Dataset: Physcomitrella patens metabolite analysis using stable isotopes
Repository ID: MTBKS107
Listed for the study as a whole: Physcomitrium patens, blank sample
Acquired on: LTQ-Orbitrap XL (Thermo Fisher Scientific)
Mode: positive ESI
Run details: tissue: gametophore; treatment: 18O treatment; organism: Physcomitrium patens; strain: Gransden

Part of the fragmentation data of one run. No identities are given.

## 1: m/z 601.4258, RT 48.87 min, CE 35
(181.150, 33), (203.170, 42), (209.199, 35), (211.194, 34), (221.106, 199), (222.214, 102), (287.244, 43), (301.249, 48), (302.276, 36), (367.404, 35), (375.280, 33), (376.368, 40), (393.360, 96), (394.362, 111), (421.408, 31), (422.410, 36), (491.443, 77), (492.394, 145), (509.402, 166), (510.460, 256), (565.424, 64), (566.412, 110), (583.409, 413), (584.395, 999)

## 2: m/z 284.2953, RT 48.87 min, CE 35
(82.977, 33), (85.991, 31), (88.014, 814), (95.001, 49), (96.989, 124), (100.100, 85), (102.053, 999), (107.055, 70), (111.116, 50), (114.026, 63), (116.050, 450), (121.109, 94), (124.890, 31), (130.109, 222), (135.138, 93), (139.122, 33), (144.067, 138), (158.154, 179), (172.161, 194), (200.250, 290), (214.180, 291), (247.292, 38), (266.325, 81)

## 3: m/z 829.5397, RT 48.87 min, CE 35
(389.208, 35), (462.023, 40), (503.430, 134), (520.251, 47), (522.398, 123), (524.202, 34), (548.815, 34), (566.287, 57), (567.329, 110), (613.359, 54), (769.026, 31), (769.627, 42), (783.419, 34), (796.350, 359), (797.382, 999), (803.768, 36), (811.480, 69)

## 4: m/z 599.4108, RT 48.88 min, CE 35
(203.219, 102), (207.166, 50), (209.139, 57), (210.977, 44), (221.187, 876), (237.276, 41), (247.306, 108), (289.312, 66), (291.340, 53), (299.276, 94), (309.143, 43), (313.352, 76), (335.263, 41), (363.291, 50), (365.161, 116), (371.367, 64), (373.299, 55), (377.306, 76), (391.384, 466), (401.359, 51), (419.262, 187), (427.380, 146), (431.408, 51), (441.431, 75), (445.205, 41), (453.433, 44), (467.322, 42), (507.388, 482), (525.414, 85), (537.322, 51), (538.426, 127), (539.398, 595), (540.387, 102), (543.436, 115), (563.397, 177), (581.331, 999)

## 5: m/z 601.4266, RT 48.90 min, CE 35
(203.097, 31), (221.188, 208), (301.266, 57), (375.387, 30), (377.400, 34), (391.239, 46), (393.376, 65), (491.374, 204), (508.517, 37), (509.359, 238), (510.433, 34), (520.324, 33), (565.364, 66), (582.696, 119), (583.371, 999), (584.365, 99)

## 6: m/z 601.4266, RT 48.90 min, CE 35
(203.065, 36), (207.230, 34), (221.137, 149), (222.141, 98), (286.322, 32), (287.263, 40), (300.269, 41), (301.298, 50), (376.364, 36), (391.423, 35), (393.410, 93), (394.438, 85), (403.411, 32), (421.434, 35), (422.317, 33), (491.394, 49), (492.368, 159), (509.394, 103), (510.435, 310), (528.414, 31), (566.509, 113), (583.469, 373), (584.437, 999)

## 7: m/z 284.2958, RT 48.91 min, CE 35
(83.102, 32), (85.099, 39), (88.028, 841), (93.095, 64), (95.042, 52), (97.110, 98), (100.095, 72), (102.049, 999), (109.144, 61), (111.079, 86), (114.156, 41), (116.068, 480), (121.138, 83), (135.162, 73), (144.184, 145), (149.185, 56), (158.136, 164), (163.193, 45), (172.199, 250), (186.215, 274), (191.178, 31), (242.294, 125), (266.276, 57)

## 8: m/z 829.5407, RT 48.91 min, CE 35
(354.261, 38), (502.355, 60), (503.355, 68), (520.847, 47), (522.249, 45), (523.233, 37), (524.627, 39), (548.492, 38), (549.617, 51), (566.427, 141), (567.345, 125), (613.404, 90), (687.956, 48), (769.536, 50), (796.357, 509), (797.404, 999), (810.246, 34), (811.494, 102)

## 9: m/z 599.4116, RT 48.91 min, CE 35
(181.164, 70), (192.958, 45), (203.056, 88), (207.259, 70), (209.206, 69), (221.166, 749), (247.258, 77), (299.321, 104), (311.329, 50), (327.307, 62), (347.271, 51), (365.364, 67), (373.274, 98), (377.327, 96), (387.325, 48), (389.361, 48), (391.307, 415), (401.350, 111), (419.281, 232), (425.354, 57), (427.374, 159), (453.446, 45), (479.459, 51), (505.356, 52), (507.407, 540), (525.410, 73), (537.497, 71), (538.419, 90), (539.303, 824), (540.457, 88), (543.097, 64), (553.377, 54), (562.865, 74), (563.604, 100), (571.475, 71), (581.343, 999)

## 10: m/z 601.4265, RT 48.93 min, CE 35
(209.241, 40), (221.125, 226), (247.091, 30), (299.253, 33), (301.265, 31), (367.332, 35), (375.263, 35), (393.279, 99), (491.339, 178), (509.301, 244), (510.383, 36), (565.360, 74), (583.321, 999), (584.422, 122)

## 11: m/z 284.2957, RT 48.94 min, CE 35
(82.950, 46), (85.066, 76), (88.023, 985), (93.054, 41), (95.107, 109), (96.984, 165), (100.096, 62), (102.026, 999), (107.121, 61), (109.106, 80), (114.125, 47), (116.125, 506), (121.086, 72), (130.081, 219), (135.077, 66), (149.155, 86), (158.185, 218), (163.086, 37), (186.228, 316)

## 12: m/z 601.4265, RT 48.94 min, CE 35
(203.174, 45), (221.163, 196), (222.257, 116), (375.309, 45), (392.756, 65), (393.464, 72), (394.363, 91), (422.414, 47), (436.366, 35), (491.370, 79), (492.438, 141), (509.325, 150), (510.331, 394), (527.263, 35), (566.468, 200), (583.659, 495), (584.409, 999)

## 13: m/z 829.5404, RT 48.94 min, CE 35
(502.352, 55), (503.387, 100), (520.448, 33), (521.393, 46), (522.444, 79), (523.367, 54), (524.279, 55), (547.321, 30), (549.396, 124), (566.355, 131), (567.457, 176), (613.516, 48), (687.404, 36), (688.689, 54), (796.340, 639), (797.439, 999), (811.008, 75)

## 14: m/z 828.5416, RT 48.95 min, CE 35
(265.015, 39), (502.374, 70), (520.936, 151), (521.688, 83), (522.445, 178), (523.434, 38), (547.535, 52), (548.532, 134), (566.342, 196), (613.391, 67), (634.248, 34), (663.524, 55), (665.483, 83), (666.537, 49), (677.487, 31), (727.917, 49), (769.667, 30), (773.471, 57), (791.366, 100), (792.542, 45), (796.429, 999), (809.556, 102), (810.511, 157)

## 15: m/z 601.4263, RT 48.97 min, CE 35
(221.111, 210), (287.325, 37), (301.247, 47), (375.365, 42), (377.422, 30), (391.343, 49), (393.347, 87), (491.324, 191), (507.420, 34), (509.381, 264), (520.167, 39), (565.408, 64), (581.374, 34), (583.316, 999), (584.437, 105)

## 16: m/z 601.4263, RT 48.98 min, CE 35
(203.247, 36), (207.234, 48), (221.096, 184), (222.185, 79), (286.208, 33), (287.286, 65), (301.352, 49), (302.259, 34), (376.266, 30), (393.200, 77), (394.380, 103), (422.476, 35), (491.525, 65), (492.460, 129), (509.329, 100), (510.368, 330), (565.786, 34), (566.426, 88), (583.477, 234), (584.415, 999)

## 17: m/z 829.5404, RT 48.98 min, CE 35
(502.354, 54), (503.376, 79), (520.418, 35), (521.423, 93), (522.441, 67), (523.459, 114), (547.427, 40), (548.377, 99), (549.341, 70), (566.406, 85), (567.360, 146), (573.543, 40), (613.425, 110), (667.494, 44), (687.634, 38), (688.726, 54), (770.453, 34), (792.570, 41), (796.321, 546), (797.329, 999), (810.509, 44), (811.578, 61)

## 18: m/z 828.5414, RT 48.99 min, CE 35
(353.260, 43), (502.276, 68), (520.500, 130), (521.380, 36), (522.325, 108), (523.294, 76), (524.311, 34), (547.431, 49), (548.406, 91), (549.522, 77), (566.277, 101), (613.371, 47), (649.415, 32), (659.685, 34), (665.659, 59), (686.642, 72), (687.618, 63), (769.494, 49), (774.463, 34), (784.760, 33), (795.185, 43), (796.306, 999), (809.491, 110), (810.527, 114)

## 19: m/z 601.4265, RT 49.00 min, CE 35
(221.194, 210), (299.271, 31), (301.248, 53), (375.162, 35), (393.333, 81), (491.352, 175), (507.374, 37), (508.604, 44), (509.415, 231), (520.312, 36), (565.422, 81), (581.338, 39), (583.319, 999), (584.372, 98)

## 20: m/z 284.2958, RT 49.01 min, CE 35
(82.948, 39), (84.938, 63), (86.087, 40), (88.058, 932), (97.088, 129), (100.080, 55), (102.106, 999), (107.077, 47), (109.116, 56), (110.989, 61), (114.128, 35), (116.037, 598), (121.108, 79), (123.068, 52), (125.154, 32), (130.165, 301), (149.155, 124), (177.184, 32), (186.203, 376), (191.244, 39), (212.259, 32), (214.198, 262), (242.267, 121)

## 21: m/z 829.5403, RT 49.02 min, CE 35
(355.390, 36), (503.323, 88), (521.323, 76), (522.657, 60), (523.326, 46), (524.324, 117), (525.332, 48), (535.496, 40), (548.306, 64), (549.269, 79), (550.512, 33), (566.264, 93), (567.380, 78), (613.360, 71), (614.525, 49), (686.749, 42), (687.716, 37), (737.718, 46), (742.515, 41), (796.444, 577), (797.404, 999), (810.359, 56), (811.520, 64)

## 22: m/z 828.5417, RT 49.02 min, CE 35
(353.413, 121), (449.950, 31), (465.291, 33), (502.530, 176), (520.327, 131), (521.267, 235), (522.401, 226), (523.403, 196), (524.312, 134), (530.634, 35), (547.124, 68), (548.362, 145), (549.494, 105), (566.295, 193), (572.397, 39), (573.561, 49), (585.783, 47), (613.244, 66), (647.654, 53), (648.471, 36), (663.329, 35), (664.904, 37), (665.620, 134), (684.580, 38), (686.682, 55), (729.587, 42), (768.649, 37), (782.134, 35), (783.810, 50), (785.876, 32), (787.200, 39), (791.628, 37), (792.581, 33), (796.396, 999), (809.568, 130), (810.605, 100)

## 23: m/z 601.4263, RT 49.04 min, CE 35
(209.253, 36), (221.142, 208), (287.221, 31), (301.297, 45), (375.185, 37), (391.200, 40), (393.304, 85), (491.396, 185), (507.327, 37), (508.685, 51), (509.362, 199), (520.170, 45), (565.397, 103), (581.350, 35), (583.336, 999), (584.432, 106)

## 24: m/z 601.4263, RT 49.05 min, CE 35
(181.110, 33), (203.064, 31), (207.118, 38), (221.138, 182), (222.104, 86), (287.266, 34), (301.319, 55), (375.419, 38), (393.245, 84), (394.403, 97), (422.302, 44), (436.413, 37), (491.505, 69), (492.397, 177), (509.324, 138), (510.419, 278), (546.469, 37), (566.378, 145), (583.413, 290), (584.365, 999)

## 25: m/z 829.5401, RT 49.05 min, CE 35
(355.212, 37), (502.397, 39), (503.356, 36), (521.040, 163), (521.951, 114), (523.029, 79), (523.758, 89), (524.628, 39), (548.373, 128), (549.367, 177), (566.336, 73), (567.444, 155), (613.474, 67), (699.493, 42), (769.356, 79), (774.888, 42), (796.574, 502), (797.514, 999)

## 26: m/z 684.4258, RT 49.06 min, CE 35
(543.383, 169), (666.335, 999)

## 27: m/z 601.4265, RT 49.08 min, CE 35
(209.216, 36), (221.141, 245), (301.312, 55), (375.365, 37), (377.147, 31), (391.404, 38), (393.290, 99), (491.466, 187), (507.398, 31), (509.239, 298), (510.334, 33), (520.362, 43), (565.401, 94), (581.444, 49), (582.717, 116), (583.361, 999), (584.338, 104)

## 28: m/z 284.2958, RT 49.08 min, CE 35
(85.095, 38), (85.998, 39), (87.995, 889), (91.088, 41), (93.063, 68), (95.078, 74), (97.024, 104), (99.983, 68), (102.060, 999), (109.137, 45), (111.065, 56), (114.135, 76), (116.062, 499), (121.119, 95), (125.114, 70), (130.174, 172), (135.145, 72), (144.168, 134), (163.213, 37), (186.185, 293), (200.228, 275), (256.320, 42), (266.163, 42), (267.290, 32)

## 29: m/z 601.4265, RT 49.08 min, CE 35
(203.244, 46), (207.217, 32), (209.249, 32), (221.134, 204), (222.227, 64), (223.269, 33), (287.180, 32), (288.296, 40), (301.242, 60), (375.343, 37), (376.370, 37), (378.468, 31), (393.329, 97), (394.216, 112), (421.354, 42), (422.348, 53), (491.479, 74), (492.430, 121), (509.484, 179), (510.452, 237), (565.395, 36), (566.509, 135), (583.484, 339), (584.359, 999)

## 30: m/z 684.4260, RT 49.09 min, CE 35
(543.409, 176), (666.342, 999)

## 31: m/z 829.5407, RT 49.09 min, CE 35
(502.392, 35), (503.429, 80), (520.283, 94), (521.454, 135), (522.517, 96), (523.403, 76), (524.319, 38), (547.274, 52), (548.404, 118), (549.290, 46), (566.437, 114), (567.418, 106), (574.266, 37), (613.392, 66), (614.357, 40), (666.933, 36), (769.523, 60), (782.719, 30), (796.432, 440), (797.426, 999), (811.427, 85)

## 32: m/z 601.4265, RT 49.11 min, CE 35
(203.075, 33), (209.247, 33), (221.176, 230), (287.210, 31), (301.230, 63), (367.375, 33), (375.240, 34), (377.270, 36), (391.337, 30), (393.313, 83), (491.350, 218), (507.295, 47), (509.299, 308), (510.392, 39), (520.277, 50), (521.391, 31), (565.340, 90), (581.430, 44), (582.690, 137), (583.350, 999), (584.451, 114)

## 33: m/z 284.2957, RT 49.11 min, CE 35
(83.034, 53), (88.009, 929), (90.954, 50), (95.048, 49), (100.039, 88), (102.063, 999), (106.978, 60), (109.076, 57), (111.117, 95), (114.102, 49), (116.150, 539), (121.031, 71), (123.165, 51), (130.061, 336), (135.043, 84), (144.172, 230), (149.156, 94), (158.161, 267), (172.205, 306), (177.196, 54), (186.222, 303), (191.232, 34), (213.786, 67), (247.207, 73), (256.273, 66)

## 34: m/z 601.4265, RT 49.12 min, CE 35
(181.125, 38), (203.215, 44), (207.209, 51), (209.238, 62), (213.067, 45), (221.102, 266), (222.178, 100), (223.259, 39), (247.014, 33), (275.344, 32), (276.946, 32), (287.299, 74), (300.312, 38), (301.258, 56), (302.362, 38), (325.063, 39), (375.324, 49), (376.414, 42), (377.249, 32), (392.749, 44), (393.458, 123), (394.304, 117), (421.440, 64), (422.368, 41), (431.264, 32), (491.379, 94), (492.405, 130), (509.359, 257), (510.353, 270), (528.362, 49), (565.349, 86), (566.368, 96), (583.448, 713), (584.397, 999)

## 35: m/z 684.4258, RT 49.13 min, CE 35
(543.384, 181), (666.367, 999)

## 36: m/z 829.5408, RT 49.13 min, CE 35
(502.480, 42), (503.398, 73), (519.779, 60), (520.547, 71), (521.487, 104), (522.490, 158), (523.492, 89), (524.402, 115), (547.483, 44), (548.448, 76), (549.413, 101), (566.235, 58), (567.421, 68), (599.534, 34), (613.430, 59), (667.460, 32), (688.509, 42), (699.180, 30), (785.779, 47), (796.447, 770), (797.484, 999), (810.548, 77), (811.484, 63)

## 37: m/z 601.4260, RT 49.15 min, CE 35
(221.128, 203), (287.276, 34), (299.268, 32), (301.206, 53), (375.282, 31), (393.350, 63), (491.377, 155), (507.384, 32), (508.338, 30), (509.334, 222), (510.493, 44), (520.276, 60), (565.402, 63), (581.566, 35), (583.355, 999), (584.422, 112)

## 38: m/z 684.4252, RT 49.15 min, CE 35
(543.359, 172), (666.341, 999)

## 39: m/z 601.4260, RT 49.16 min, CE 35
(209.255, 31), (221.156, 168), (222.207, 87), (286.308, 30), (287.195, 50), (288.222, 31), (300.325, 31), (301.281, 64), (302.286, 42), (376.332, 33), (393.373, 85), (394.322, 107), (422.336, 42), (491.214, 52), (492.399, 221), (509.480, 130), (510.472, 339), (528.006, 48), (566.536, 130), (583.724, 249), (584.386, 999)

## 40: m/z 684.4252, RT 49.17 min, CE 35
(543.805, 66), (544.450, 115), (666.718, 128), (667.425, 999)
